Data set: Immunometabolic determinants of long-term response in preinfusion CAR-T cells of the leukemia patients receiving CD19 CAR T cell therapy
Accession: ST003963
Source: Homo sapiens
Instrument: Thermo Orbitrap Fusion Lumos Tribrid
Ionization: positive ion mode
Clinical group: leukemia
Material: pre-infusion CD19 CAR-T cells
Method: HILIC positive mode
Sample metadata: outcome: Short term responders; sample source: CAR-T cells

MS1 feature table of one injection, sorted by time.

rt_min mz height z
8.57 346.0550 9.6e4 -
8.58 137.0651 3.7e5 -
8.58 490.0110 2.9e5 -
8.58 170.1651 6.5e5 1
8.58 380.1486 2.0e5 1
8.58 183.0941 1.7e5 -
8.58 588.1100 1.6e5 -
8.58 345.0708 1.3e5 -
8.58 248.1242 8.8e4 -
8.59 247.0939 1.1e6 1
8.59 308.0913 3.6e5 1
8.59 168.0767 1.1e5 -
8.60 124.0523 4.8e5 -
8.62 210.9931 3.6e5 -
8.63 228.0198 4.7e5 -
8.64 252.0197 8.1e5 -
8.64 115.0865 7.5e5 -
8.64 121.0841 1.5e5 -
8.65 167.0896 2.7e5 -
8.65 488.9657 1.7e5 -
8.65 202.0005 9.2e4 -
8.66 369.0070 9.3e5 1
8.66 347.0251 9.3e5 1
8.66 229.0038 2.5e5 -
8.66 466.9839 2.4e5 -
8.67 206.1023 1.1e6 1
8.67 175.0714 4.3e5 1
8.67 165.0509 2.6e5 -
8.67 97.0283 1.8e5 -
8.67 393.1092 8.9e4 -
8.69 181.0285 5.9e5 -
8.69 87.0916 4.4e5 -
8.69 200.0231 1.6e5 -
8.69 242.1864 1.1e5 -
8.69 138.0580 9.9e4 -
8.70 140.0018 7.9e5 -
8.70 361.0656 1.8e5 -
8.70 159.9700 1.2e5 -
8.70 251.0697 1.1e5 -
8.70 381.1004 1.0e5 -
